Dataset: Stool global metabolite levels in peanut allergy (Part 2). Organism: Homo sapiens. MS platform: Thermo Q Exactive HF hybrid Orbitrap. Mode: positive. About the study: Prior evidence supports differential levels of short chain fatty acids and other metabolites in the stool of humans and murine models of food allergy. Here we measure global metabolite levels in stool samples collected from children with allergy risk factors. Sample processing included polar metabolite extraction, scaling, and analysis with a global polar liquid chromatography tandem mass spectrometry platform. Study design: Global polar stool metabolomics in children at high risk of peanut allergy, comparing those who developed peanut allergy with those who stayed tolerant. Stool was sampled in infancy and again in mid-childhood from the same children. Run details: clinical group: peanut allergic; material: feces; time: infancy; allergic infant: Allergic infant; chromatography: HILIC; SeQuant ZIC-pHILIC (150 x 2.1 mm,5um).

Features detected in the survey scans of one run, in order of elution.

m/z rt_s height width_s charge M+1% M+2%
191.1053 573 1.6e5 16 - - -
218.1034 573 1.2e5 32 - - -
455.1695 573 1.1e5 9 - - -
275.0729 575 7.4e5 17 1 23 -
86.0972 575 2.7e5 16 - - -
134.0452 575 1.5e5 9 - - -
603.2490 575 1.3e5 9 - - -
270.1078 575 1.2e5 9 - - -
119.0496 576 4.6e5 15 - - -
207.0970 576 3.6e5 13 - - -
258.1073 576 2.5e5 28 - - -
103.1238 576 2.4e5 19 - - -
327.1603 576 2.3e5 10 - - -
229.1174 576 2.3e5 8 - - -
162.0766 576 2.3e5 11 - - -
289.1939 576 2.1e5 14 - - -
535.7685 576 2.0e5 12 2 32 -
124.1008 576 1.6e5 13 - - -
318.1178 576 1.6e5 15 - - -
203.0850 576 1.5e5 8 - - -
158.0931 576 1.5e5 10 - - -
349.1128 576 1.5e5 14 - - -
306.1595 576 1.3e5 11 - - -
232.1174 576 1.1e5 16 - - -
388.2540 576 1.1e5 8 - - -
180.1598 576 1.1e5 6 - - -
95.0499 576 1.0e5 19 - - -
231.1697 576 9.8e4 14 - - -
182.0371 578 3.9e5 11 - - -
116.1164 578 2.5e5 9 - - -
147.0446 578 2.4e5 15 - - -
91.0548 578 2.3e5 13 - - -
81.0536 578 1.9e5 27 - - -
407.1645 578 1.8e5 17 - - -
255.1329 578 1.7e5 17 - - -
234.0961 578 1.3e5 18 - - -
174.0855 578 1.3e5 9 - - -
153.0763 578 1.1e5 11 - - -
347.2283 578 1.1e5 7 - - -
450.2553 578 1.1e5 10 - - -
